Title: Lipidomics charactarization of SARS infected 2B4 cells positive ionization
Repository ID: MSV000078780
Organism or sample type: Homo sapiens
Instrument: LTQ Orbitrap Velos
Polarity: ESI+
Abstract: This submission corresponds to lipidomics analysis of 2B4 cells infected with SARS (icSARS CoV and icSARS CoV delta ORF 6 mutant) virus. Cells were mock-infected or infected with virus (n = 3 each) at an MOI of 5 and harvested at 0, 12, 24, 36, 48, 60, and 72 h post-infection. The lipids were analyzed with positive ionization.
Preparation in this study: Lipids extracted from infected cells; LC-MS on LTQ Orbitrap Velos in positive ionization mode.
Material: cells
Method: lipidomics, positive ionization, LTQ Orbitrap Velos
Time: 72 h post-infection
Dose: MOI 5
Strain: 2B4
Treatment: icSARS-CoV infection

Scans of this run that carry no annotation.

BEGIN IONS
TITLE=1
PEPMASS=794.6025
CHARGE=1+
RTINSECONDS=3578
184.0301 100
614.6940 57
653.6085 48
735.5847 31
264.2653 28
632.7032 15
523.5194 8
616.6634 8
776.5826 4
549.6025 4
185.0943 3
521.4647 3
376.4191 3
602.7662 3
END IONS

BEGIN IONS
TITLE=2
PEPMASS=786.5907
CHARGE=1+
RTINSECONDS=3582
392.2882 100
184.0452 75
448.3579 44
395.3493 35
420.3232 26
768.6632 24
474.3911 15
364.2450 8
339.2804 8
367.3302 6
423.3939 4
645.6432 4
390.2869 3
294.2753 2
END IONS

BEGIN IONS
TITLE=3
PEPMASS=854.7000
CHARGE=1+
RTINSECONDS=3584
184.0225 100
713.6582 61
794.6405 13
795.6329 8
692.7438 8
504.3721 5
796.6868 5
655.5955 5
712.6918 3
836.7516 2
END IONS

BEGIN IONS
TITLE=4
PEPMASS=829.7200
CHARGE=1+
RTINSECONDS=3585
184.0168 100
811.7230 19
688.6465 14
185.0140 5
END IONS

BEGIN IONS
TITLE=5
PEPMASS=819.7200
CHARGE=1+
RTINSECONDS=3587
184.0316 100
185.0051 27
801.7795 13
186.0157 8
800.7707 4
634.7198 3
463.2724 2
END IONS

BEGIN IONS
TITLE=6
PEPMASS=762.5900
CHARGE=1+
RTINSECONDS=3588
184.0216 100
577.5515 24
184.9969 24
186.0089 9
621.6802 3
END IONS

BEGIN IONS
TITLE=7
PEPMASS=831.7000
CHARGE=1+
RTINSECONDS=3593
184.0142 100
185.0142 12
669.6856 11
813.7550 5
690.6580 4
772.6000 3
705.4926 3
668.7802 2
END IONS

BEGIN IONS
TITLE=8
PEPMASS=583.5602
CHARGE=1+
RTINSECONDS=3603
298.2821 100
311.2620 90
299.2893 57
312.2569 52
565.4734 7
272.2530 3
313.2886 3
339.3144 3
316.3068 3
279.2099 2
270.2598 2
END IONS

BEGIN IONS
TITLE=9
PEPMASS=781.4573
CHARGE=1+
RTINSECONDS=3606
407.3676 100
389.3582 41
764.2864 26
339.9284 12
656.6462 11
657.6577 7
721.5364 3
392.3240 2
722.5559 2
184.0384 2
640.5325 2
END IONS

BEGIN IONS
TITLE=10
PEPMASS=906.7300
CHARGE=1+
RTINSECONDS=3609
184.0105 100
429.0800 30
355.0093 13
185.0624 8
340.9485 7
605.5791 7
620.5181 5
723.7469 5
592.5378 4
503.1577 4
607.7610 4
646.6422 3
889.3862 3
888.6791 3
END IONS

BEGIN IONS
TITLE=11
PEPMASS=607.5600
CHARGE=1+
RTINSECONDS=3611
551.3370 100
267.2211 72
249.2015 14
266.2382 13
589.6177 10
495.2627 10
265.2180 9
588.6252 8
137.0735 6
239.1726 5
151.0539 5
323.2754 4
325.3869 4
268.2075 4
END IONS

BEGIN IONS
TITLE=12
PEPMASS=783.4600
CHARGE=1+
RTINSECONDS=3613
407.4340 100
409.4333 98
408.4807 57
724.5112 55
766.3605 50
723.6158 50
389.4258 39
391.3898 35
390.4197 19
184.0098 16
340.0237 14
600.5491 11
342.0030 11
599.5635 5
END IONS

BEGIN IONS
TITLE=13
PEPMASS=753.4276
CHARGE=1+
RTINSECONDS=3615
379.3489 100
392.2360 65
393.2620 53
361.3129 43
736.4202 34
735.7064 31
362.2559 16
612.5508 15
339.9398 14
365.2285 9
364.2444 9
709.6181 6
710.6009 6
390.3516 6
END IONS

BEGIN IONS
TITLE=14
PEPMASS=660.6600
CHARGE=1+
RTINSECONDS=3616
641.6727 100
642.6632 87
293.2700 50
292.2624 47
629.6838 14
660.6698 12
294.2596 11
630.6712 9
266.2427 6
264.2394 6
265.2427 6
310.2809 5
311.2805 5
643.6612 3
END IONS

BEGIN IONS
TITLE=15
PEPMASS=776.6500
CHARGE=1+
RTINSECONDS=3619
184.0132 100
392.2932 32
591.5913 25
385.2594 12
390.2689 8
635.5634 7
758.5800 7
184.9445 7
577.5695 4
387.2662 3
652.6118 3
733.5573 3
END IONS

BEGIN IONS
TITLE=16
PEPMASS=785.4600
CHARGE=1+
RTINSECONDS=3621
183.9859 100
409.4087 50
725.4958 37
408.3788 27
391.3730 23
767.8048 19
768.4578 18
407.4087 14
390.3708 12
726.5221 12
184.9622 11
410.3951 10
341.9583 7
392.3119 7
END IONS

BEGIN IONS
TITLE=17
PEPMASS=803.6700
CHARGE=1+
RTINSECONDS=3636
184.0071 100
662.6735 41
184.9976 12
785.6359 6
745.5843 3
672.6747 3
604.6330 3
661.7247 2
END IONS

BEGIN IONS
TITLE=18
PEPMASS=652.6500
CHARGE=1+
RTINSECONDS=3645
634.6851 100
633.6964 9
385.3710 5
635.5421 5
384.3965 4
284.2624 3
285.2642 3
341.3572 3
END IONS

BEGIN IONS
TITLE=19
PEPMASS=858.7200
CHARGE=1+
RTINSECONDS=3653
184.0049 100
696.7396 30
185.0010 18
186.0307 3
673.5655 3
END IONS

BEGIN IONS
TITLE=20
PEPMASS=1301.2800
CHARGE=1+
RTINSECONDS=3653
1270.6986 100
1253.7266 74
1252.7219 62
1271.7062 55
800.5056 39
1108.2537 38
963.6175 33
1250.2377 33
962.6107 30
1283.6400 29
1266.6548 26
1242.1829 25
1090.8098 25
899.5225 23
END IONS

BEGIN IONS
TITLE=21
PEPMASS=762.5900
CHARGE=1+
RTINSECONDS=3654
184.0082 100
621.6234 23
185.0002 22
577.5325 21
186.0048 8
762.5947 4
END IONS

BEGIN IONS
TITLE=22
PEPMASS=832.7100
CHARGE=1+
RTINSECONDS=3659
183.9966 100
691.6760 66
184.9832 20
690.7261 8
689.7079 5
185.9862 4
773.5321 2
END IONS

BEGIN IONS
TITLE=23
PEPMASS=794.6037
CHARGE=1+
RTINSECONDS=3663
183.9593 100
653.5547 52
614.6207 30
735.5234 24
670.6448 16
264.1715 12
523.5339 10
648.7139 9
647.6164 9
632.6436 9
669.5860 7
738.6440 6
776.5820 6
616.6619 5
END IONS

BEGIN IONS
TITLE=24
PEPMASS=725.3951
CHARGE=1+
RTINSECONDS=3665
364.2217 100
365.2410 90
666.5021 88
351.3163 85
707.6344 54
708.3901 36
362.2223 30
361.2951 24
333.2885 21
627.5307 17
339.9288 16
682.5618 11
706.9406 7
601.5187 7
END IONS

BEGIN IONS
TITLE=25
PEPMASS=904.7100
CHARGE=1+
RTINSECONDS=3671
845.6833 100
183.9898 75
605.6652 28
768.7007 15
887.7538 11
603.6279 9
844.6896 8
631.6313 7
287.0275 6
763.7200 6
886.7859 5
819.5977 5
721.6739 5
604.6777 5
END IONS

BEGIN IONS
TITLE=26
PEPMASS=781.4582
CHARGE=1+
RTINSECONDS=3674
407.4056 100
389.3923 36
764.4576 20
339.9799 13
763.8025 7
721.5912 3
392.3298 3
722.5431 3
420.3049 3
640.6409 3
656.6546 3
627.5667 2
657.7310 2
184.0690 2
END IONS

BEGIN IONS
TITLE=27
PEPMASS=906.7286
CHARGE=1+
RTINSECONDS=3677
184.0022 100
594.4946 11
847.7518 7
765.7421 5
888.6378 4
646.6362 4
723.7401 4
184.9633 4
889.7010 3
605.6013 3
770.7017 2
END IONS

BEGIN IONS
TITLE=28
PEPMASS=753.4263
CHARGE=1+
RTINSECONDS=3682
379.3498 100
392.2719 58
393.2606 50
361.3108 44
736.4452 32
735.6402 27
339.9379 18
697.6542 17
612.5532 12
362.2408 12
364.2050 12
365.2292 7
710.5683 6
709.6057 6
END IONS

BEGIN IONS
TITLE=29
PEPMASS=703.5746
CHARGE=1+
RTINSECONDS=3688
183.9856 100
685.5897 23
364.2365 17
365.2457 17
339.3242 4
340.2600 3
END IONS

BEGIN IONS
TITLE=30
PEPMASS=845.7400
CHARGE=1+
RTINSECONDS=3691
184.0106 100
827.7526 40
184.9949 26
660.6787 23
683.7773 11
185.9955 9
826.8304 6
704.7316 5
507.2590 5
787.5773 4
585.6290 4
682.8344 4
786.6915 3
459.2557 3
END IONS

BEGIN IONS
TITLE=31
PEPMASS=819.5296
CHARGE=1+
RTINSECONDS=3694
463.4542 100
184.0129 74
445.4461 48
802.5053 14
321.9503 13
185.0059 12
695.6312 9
634.5762 9
801.6771 7
800.7605 7
759.5245 7
673.7375 6
678.7358 6
760.6061 4
END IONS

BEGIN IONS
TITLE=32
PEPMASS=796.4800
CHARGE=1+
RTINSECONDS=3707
183.9993 100
737.5493 58
655.5908 38
422.3823 19
523.5014 18
197.0090 15
778.6629 13
551.4910 12
736.5385 12
615.6534 11
616.6251 11
404.4376 9
779.4911 8
537.4752 7
END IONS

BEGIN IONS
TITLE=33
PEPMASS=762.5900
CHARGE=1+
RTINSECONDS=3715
184.0222 100
621.6342 28
577.5479 27
185.0173 24
186.0125 9
378.3106 2
744.6569 2
END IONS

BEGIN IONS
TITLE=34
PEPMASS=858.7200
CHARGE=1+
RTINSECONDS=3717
183.9942 100
696.7056 42
184.9841 18
282.9266 16
841.6586 11
611.5508 9
771.5750 8
673.6204 7
599.5721 7
577.5927 5
185.9737 5
799.6169 4
717.7485 3
840.6650 3
END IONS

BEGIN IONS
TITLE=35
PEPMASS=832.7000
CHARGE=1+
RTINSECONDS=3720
184.0117 100
691.6838 24
185.0252 19
185.9940 5
773.5144 4
690.6680 3
814.7664 3
END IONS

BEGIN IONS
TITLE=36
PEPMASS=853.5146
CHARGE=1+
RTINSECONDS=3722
184.0729 100
146.9814 17
185.0765 5
124.9996 4
120.9655 3
END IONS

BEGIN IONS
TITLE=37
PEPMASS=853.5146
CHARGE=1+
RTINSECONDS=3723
479.5027 100
836.4587 86
793.6306 52
794.6318 35
712.6578 6
184.0121 6
579.5593 4
580.5945 3
809.6337 3
837.2310 2
711.7394 2
578.5427 2
END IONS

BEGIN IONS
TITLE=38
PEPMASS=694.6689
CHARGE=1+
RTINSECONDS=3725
676.6991 100
184.0539 23
311.3126 12
677.5945 10
309.3184 9
571.5436 6
185.1070 5
638.4418 4
587.0275 3
639.4751 2
659.6544 2
186.1683 2
409.3846 2
686.7202 2
END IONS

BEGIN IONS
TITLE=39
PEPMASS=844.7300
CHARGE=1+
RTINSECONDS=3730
184.0112 100
826.7638 25
703.6933 24
825.7659 12
185.0037 9
659.6438 7
END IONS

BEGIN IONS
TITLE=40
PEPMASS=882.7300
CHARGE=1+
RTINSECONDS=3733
197.0070 100
184.0188 89
865.7737 59
681.6647 40
622.5809 20
741.6957 15
823.7072 15
185.0383 8
864.9508 7
795.5984 7
599.5667 7
237.0326 6
283.0786 5
623.6420 5
END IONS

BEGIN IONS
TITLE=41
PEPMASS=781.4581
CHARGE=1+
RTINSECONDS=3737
407.3942 100
389.3938 41
764.5042 24
721.5251 16
339.9604 14
763.8529 14
722.5377 13
392.3148 8
184.0150 8
640.6080 8
656.7452 7
420.3249 6
393.2927 6
627.5491 5
END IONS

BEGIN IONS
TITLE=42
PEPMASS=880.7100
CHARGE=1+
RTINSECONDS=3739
184.0081 100
821.6700 20
579.5773 11
607.5739 8
621.5446 7
739.7880 7
863.5700 7
594.4797 5
862.6813 4
793.6133 4
820.5833 3
605.7441 3
578.6755 3
287.0213 2
END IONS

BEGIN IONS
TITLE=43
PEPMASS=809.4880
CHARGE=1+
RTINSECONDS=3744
435.4255 100
417.4442 46
792.4791 12
339.9600 11
749.6412 5
184.0143 3
791.8051 3
END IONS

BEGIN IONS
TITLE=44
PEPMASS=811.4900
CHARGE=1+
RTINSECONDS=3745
435.4362 100
437.4502 92
436.4523 73
630.6494 57
417.4391 45
184.0329 42
794.4739 38
751.5563 37
419.4354 37
631.6531 34
418.4576 33
752.5639 27
648.6398 23
793.6118 20
END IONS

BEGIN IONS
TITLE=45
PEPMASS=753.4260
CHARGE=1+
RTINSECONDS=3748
392.2764 100
379.3510 92
393.2816 86
361.3013 58
735.6754 47
736.4539 34
362.2963 26
612.5659 24
340.0112 20
364.2305 19
365.2846 18
390.2958 10
697.5916 10
710.5601 8
END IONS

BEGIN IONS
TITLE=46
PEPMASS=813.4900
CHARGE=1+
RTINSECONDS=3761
184.0151 100
628.5592 96
437.4495 39
795.6923 31
436.4609 25
419.4343 16
627.5772 15
753.7018 12
207.9095 12
438.4927 11
796.4910 10
725.5100 9
418.4171 8
605.5630 8
END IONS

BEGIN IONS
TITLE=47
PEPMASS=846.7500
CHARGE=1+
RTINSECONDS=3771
184.0014 100
661.6415 38
828.8177 15
185.0015 14
575.5134 7
846.7557 5
705.7530 5
827.9124 5
829.7363 5
787.5948 4
731.6140 4
549.6054 3
236.0606 2
547.5690 2
END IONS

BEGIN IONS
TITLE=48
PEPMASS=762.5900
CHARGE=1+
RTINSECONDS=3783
184.0077 100
577.5457 36
185.0005 25
621.5991 11
186.0002 9
762.5925 5
378.2631 2
END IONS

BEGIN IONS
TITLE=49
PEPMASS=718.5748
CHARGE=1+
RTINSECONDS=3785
184.0026 100
577.5381 59
478.3654 4
700.5598 3
701.6387 2
END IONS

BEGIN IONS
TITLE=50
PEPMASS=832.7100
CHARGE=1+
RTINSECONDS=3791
184.0162 100
691.6951 21
185.0162 19
550.6656 9
370.9997 9
773.5806 7
706.5320 7
647.6997 5
814.7378 5
561.4762 4
186.0460 4
745.6017 3
690.8348 3
633.6448 3
END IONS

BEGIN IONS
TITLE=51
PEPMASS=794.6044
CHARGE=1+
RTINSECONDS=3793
183.9910 100
653.5580 55
523.4882 25
735.5278 23
614.6153 18
521.4329 11
549.4601 9
264.2141 8
776.6337 5
632.6864 5
495.4230 5
777.4549 5
738.6076 5
551.5238 4
END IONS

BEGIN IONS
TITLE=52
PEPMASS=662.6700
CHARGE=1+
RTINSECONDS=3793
293.3026 100
292.2994 65
294.3057 39
311.3134 19
662.6793 16
310.3098 12
281.3027 11
644.6651 9
280.2995 9
312.3156 8
264.2678 5
265.2712 5
282.3059 5
266.2853 4
END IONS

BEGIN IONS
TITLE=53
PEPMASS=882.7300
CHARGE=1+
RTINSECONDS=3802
184.0096 100
622.5884 19
864.9799 9
623.5692 9
823.6973 8
282.9770 8
795.5751 6
741.6941 6
185.0668 5
865.9166 5
581.6390 4
286.9538 4
601.5215 4
839.6749 4
END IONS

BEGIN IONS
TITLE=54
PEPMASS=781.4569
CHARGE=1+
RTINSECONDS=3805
407.3986 100
389.3962 40
764.4948 30
721.5233 23
722.5729 23
510.4654 20
763.8283 18
339.9770 17
640.7029 16
509.4448 15
184.0352 12
392.2558 10
627.5655 10
393.3423 9
END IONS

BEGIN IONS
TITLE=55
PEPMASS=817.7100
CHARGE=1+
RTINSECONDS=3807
184.0324 100
676.7184 17
632.6178 15
799.7314 13
800.6914 12
185.0369 6
758.5716 5
546.5009 3
576.5601 3
801.6831 2
END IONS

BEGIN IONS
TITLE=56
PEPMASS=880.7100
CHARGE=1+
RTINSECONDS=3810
184.0036 100
821.6811 60
579.5815 34
621.5282 29
607.6656 19
863.7191 18
793.5456 17
581.4492 16
837.6976 14
286.9510 12
739.7668 10
605.6570 8
455.2970 8
824.6703 6
END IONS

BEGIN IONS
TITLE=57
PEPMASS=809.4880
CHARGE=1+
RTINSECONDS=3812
435.4110 100
417.4134 42
749.5027 30
750.5391 20
184.0063 17
792.4944 14
339.9568 13
684.7047 10
791.8813 6
685.6978 6
625.5181 5
626.6045 4
628.7073 3
537.5379 2
END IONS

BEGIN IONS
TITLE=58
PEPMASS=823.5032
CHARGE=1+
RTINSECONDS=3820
449.4412 100
431.4346 53
184.0080 33
549.4754 19
806.5831 17
551.5479 17
339.8981 14
550.5624 13
523.4897 13
552.5343 10
577.5126 10
805.6766 10
763.5740 7
764.5917 6
END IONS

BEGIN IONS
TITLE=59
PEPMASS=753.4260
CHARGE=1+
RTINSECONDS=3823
392.2835 100
379.3412 97
393.2702 94
361.3010 64
735.7568 49
736.5635 37
362.2557 32
612.5628 26
364.2437 21
339.9718 18
365.2197 14
390.2887 13
710.5655 11
480.4006 11
END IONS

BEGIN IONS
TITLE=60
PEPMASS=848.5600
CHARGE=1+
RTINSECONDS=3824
492.5096 100
474.5013 69
183.9861 48
549.5011 46
577.5400 45
491.5148 30
575.5129 28
831.6153 26
473.4683 20
663.6976 13
551.5834 12
830.6082 12
322.0061 12
185.0025 12
END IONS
